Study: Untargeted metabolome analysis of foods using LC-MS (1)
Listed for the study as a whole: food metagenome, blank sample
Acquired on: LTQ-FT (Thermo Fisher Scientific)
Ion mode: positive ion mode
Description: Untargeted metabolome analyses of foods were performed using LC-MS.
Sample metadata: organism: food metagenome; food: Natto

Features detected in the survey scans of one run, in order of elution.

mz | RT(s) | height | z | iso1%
767.921 | 2612 | 2.1e5 | - | -
1043.533 | 2612 | 1.5e5 | - | -
376.224 | 2616 | 1.0e6 | - | -
679.870 | 2616 | 1.0e6 | 2 | 66
663.373 | 2616 | 7.1e5 | 1 | 36
415.234 | 2616 | 6.9e5 | - | -
760.429 | 2616 | 6.8e5 | - | -
433.245 | 2616 | 5.9e5 | - | -
944.502 | 2616 | 3.3e5 | - | -
550.324 | 2616 | 3.2e5 | - | -
571.274 | 2616 | 3.2e5 | 1 | 52
1104.810 | 2616 | 1.3e5 | - | -
665.425 | 2620 | 7.4e5 | - | -
928.897 | 2620 | 3.0e5 | - | -
543.208 | 2620 | 2.3e5 | - | -
812.456 | 2620 | 2.1e5 | - | -
975.543 | 2620 | 1.8e5 | - | -
518.298 | 2620 | 1.7e5 | - | -
477.272 | 2620 | 1.6e5 | - | -
1100.564 | 2620 | 1.5e5 | - | -
571.383 | 2624 | 9.9e5 | - | -
504.282 | 2624 | 8.3e5 | - | -
928.409 | 2624 | 8.2e5 | - | -
661.353 | 2624 | 5.4e5 | - | -
628.872 | 2624 | 4.8e5 | 2 | 70
417.119 | 2624 | 3.6e5 | - | -
473.296 | 2624 | 3.0e5 | - | -
561.193 | 2624 | 2.0e5 | - | -
704.401 | 2624 | 1.9e5 | - | -
716.386 | 2624 | 1.7e5 | - | -
494.279 | 2628 | 1.0e6 | 2 | 39
856.483 | 2628 | 7.2e5 | - | -
732.396 | 2628 | 6.7e5 | - | -
352.166 | 2628 | 4.8e5 | - | -
843.454 | 2628 | 3.5e5 | - | -
463.258 | 2628 | 3.4e5 | - | -
358.234 | 2628 | 3.1e5 | - | -
702.414 | 2628 | 1.9e5 | - | -
900.490 | 2632 | 8.4e5 | 1 | 54
634.336 | 2632 | 7.3e5 | 3 | 156
780.912 | 2632 | 6.3e5 | 2 | 65
645.382 | 2632 | 3.0e5 | - | -
927.410 | 2632 | 2.7e5 | - | -
688.393 | 2632 | 2.6e5 | - | -
479.284 | 2632 | 2.6e5 | - | -
442.198 | 2632 | 2.5e5 | - | -
1380.984 | 2632 | 1.7e5 | - | -
804.417 | 2632 | 1.4e5 | - | -
847.452 | 2636 | 1.2e6 | 3 | 137
512.345 | 2636 | 9.8e5 | - | -
768.379 | 2636 | 7.5e5 | - | -
576.339 | 2636 | 3.8e5 | - | -
684.793 | 2636 | 3.7e5 | 2 | 76
679.185 | 2636 | 2.9e5 | 1 | 53
673.420 | 2636 | 2.6e5 | - | -
1369.587 | 2636 | 2.6e5 | - | -
692.306 | 2636 | 2.4e5 | - | -
1004.555 | 2636 | 2.0e5 | - | -
560.318 | 2636 | 2.0e5 | - | -
841.495 | 2636 | 1.9e5 | - | -
481.129 | 2636 | 1.6e5 | - | -
782.428 | 2640 | 1.1e6 | 2 | 71
881.132 | 2640 | 5.7e5 | 3 | 119
701.400 | 2640 | 4.9e5 | - | -
903.497 | 2640 | 4.1e5 | - | -
567.284 | 2640 | 3.9e5 | - | -
497.334 | 2640 | 3.1e5 | - | -
1369.609 | 2640 | 2.7e5 | - | -
945.008 | 2640 | 2.6e5 | - | -
884.413 | 2640 | 2.2e5 | - | -
603.351 | 2640 | 1.9e5 | - | -
959.660 | 2640 | 1.8e5 | - | -
498.331 | 2640 | 1.3e5 | - | -
773.346 | 2645 | 1.2e6 | 1 | 34
706.887 | 2645 | 5.7e5 | 2 | 76
546.331 | 2645 | 5.2e5 | - | -
565.156 | 2645 | 4.8e5 | - | -
389.218 | 2645 | 3.9e5 | - | -
592.375 | 2645 | 3.4e5 | - | -
750.202 | 2645 | 3.1e5 | - | -
1018.465 | 2645 | 2.9e5 | 2 | 124
789.178 | 2645 | 2.3e5 | - | -
586.295 | 2645 | 1.9e5 | - | -
446.251 | 2645 | 1.8e5 | - | -
412.281 | 2645 | 1.7e5 | - | -
564.282 | 2649 | 7.4e5 | - | -
935.429 | 2649 | 6.5e5 | - | -
442.234 | 2649 | 3.5e5 | - | -
643.401 | 2649 | 3.3e5 | - | -
579.302 | 2653 | 3.8e5 | - | -
775.911 | 2653 | 3.7e5 | - | -
419.229 | 2653 | 3.2e5 | - | -
410.211 | 2653 | 3.1e5 | - | -
596.272 | 2653 | 2.8e5 | - | -
658.348 | 2653 | 2.8e5 | - | -
530.296 | 2653 | 2.3e5 | - | -
775.437 | 2653 | 1.5e5 | - | -
902.503 | 2657 | 1.3e6 | 1 | 50
824.363 | 2657 | 7.8e5 | 1 | 43
634.337 | 2657 | 6.8e5 | - | -
951.499 | 2657 | 5.8e5 | - | -
950.490 | 2657 | 3.6e5 | - | -
451.754 | 2657 | 2.7e5 | - | -
986.548 | 2657 | 1.6e5 | - | -
583.383 | 2657 | 1.5e5 | - | -
459.318 | 2660 | 1.0e6 | 1 | 32
544.277 | 2660 | 7.9e5 | - | -
927.909 | 2660 | 7.5e5 | 1 | 62
672.833 | 2660 | 7.1e5 | 2 | 90
487.312 | 2660 | 5.7e5 | - | -
844.473 | 2660 | 5.7e5 | - | -
449.277 | 2660 | 5.2e5 | - | -
845.463 | 2660 | 3.3e5 | - | -
478.255 | 2660 | 3.2e5 | - | -
465.270 | 2660 | 2.9e5 | - | -
725.317 | 2660 | 2.4e5 | - | -
904.482 | 2660 | 2.4e5 | - | -
748.634 | 2660 | 2.1e5 | - | -
929.395 | 2660 | 1.8e5 | - | -
555.354 | 2660 | 1.8e5 | - | -
937.449 | 2660 | 1.8e5 | - | -
735.501 | 2664 | 1.0e6 | 1 | 51
435.260 | 2664 | 2.6e5 | - | -
417.249 | 2664 | 2.3e5 | - | -
929.414 | 2664 | 2.2e5 | - | -
942.499 | 2664 | 2.0e5 | - | -
673.215 | 2664 | 1.6e5 | - | -
613.687 | 2664 | 1.3e5 | - | -
443.323 | 2668 | 1.2e6 | 1 | 27
717.368 | 2668 | 1.0e6 | 1 | 49
688.382 | 2668 | 7.0e5 | - | -
488.289 | 2668 | 6.7e5 | - | -
800.589 | 2668 | 4.1e5 | - | -
693.341 | 2668 | 3.7e5 | - | -
739.054 | 2668 | 3.5e5 | - | -
644.304 | 2668 | 3.4e5 | - | -
639.408 | 2668 | 3.3e5 | - | -
406.179 | 2668 | 3.2e5 | - | -
611.283 | 2668 | 3.2e5 | - | -
706.379 | 2668 | 2.7e5 | - | -
1235.581 | 2668 | 2.3e5 | 1 | 82
507.284 | 2668 | 2.0e5 | - | -
696.426 | 2672 | 6.9e5 | 2 | 75
1123.564 | 2672 | 5.0e5 | - | -
505.301 | 2672 | 5.0e5 | - | -
1176.546 | 2672 | 2.8e5 | - | -
610.570 | 2672 | 1.8e5 | - | -
661.361 | 2672 | 1.5e5 | - | -
349.212 | 2676 | 1.3e6 | - | -
521.297 | 2676 | 1.3e6 | - | -
576.302 | 2676 | 7.2e5 | - | -
726.435 | 2676 | 2.9e5 | - | -
1124.086 | 2676 | 2.1e5 | - | -
1256.640 | 2676 | 1.8e5 | - | -
621.318 | 2676 | 1.5e5 | - | -
279.134 | 2676 | 1.4e5 | - | -
667.295 | 2680 | 6.9e5 | - | -
945.504 | 2680 | 6.8e5 | 2 | 107
575.633 | 2680 | 6.7e5 | - | -
546.330 | 2680 | 6.5e5 | - | -
512.786 | 2680 | 6.3e5 | - | -
833.887 | 2680 | 5.7e5 | 2 | 116
636.398 | 2680 | 5.1e5 | - | -
861.473 | 2680 | 4.1e5 | - | -
211.144 | 2680 | 2.2e5 | - | -
993.504 | 2680 | 1.8e5 | - | -
847.060 | 2680 | 1.6e5 | - | -
543.209 | 2684 | 1.1e6 | 1 | 33
592.335 | 2684 | 3.8e5 | - | -
725.379 | 2684 | 3.7e5 | - | -
724.708 | 2684 | 3.1e5 | 1 | 46
603.352 | 2684 | 2.7e5 | - | -
479.287 | 2684 | 2.3e5 | - | -
506.299 | 2684 | 2.3e5 | - | -
927.398 | 2684 | 2.2e5 | - | -
562.070 | 2684 | 2.1e5 | - | -
747.090 | 2684 | 2.0e5 | - | -
516.972 | 2684 | 1.8e5 | - | -
629.385 | 2687 | 8.6e5 | 1 | 30
723.389 | 2687 | 6.7e5 | 2 | 76
758.433 | 2687 | 6.4e5 | - | -
557.616 | 2687 | 5.0e5 | 3 | 101
1119.892 | 2687 | 3.3e5 | - | -
882.130 | 2687 | 2.8e5 | - | -
1120.606 | 2687 | 2.7e5 | - | -
858.459 | 2687 | 1.8e5 | - | -
476.299 | 2687 | 1.7e5 | - | -
561.194 | 2687 | 1.7e5 | - | -
886.508 | 2691 | 1.3e6 | - | -
1119.571 | 2691 | 4.6e5 | - | -
606.348 | 2691 | 2.7e5 | - | -
668.431 | 2691 | 2.3e5 | - | -
902.281 | 2691 | 1.6e5 | - | -
769.353 | 2695 | 9.9e5 | 1 | 55
352.166 | 2695 | 5.8e5 | - | -
625.392 | 2695 | 4.8e5 | - | -
1009.436 | 2695 | 3.8e5 | 2 | 88
876.955 | 2695 | 3.5e5 | 2 | 79
445.303 | 2695 | 3.0e5 | - | -
869.462 | 2695 | 2.7e5 | - | -
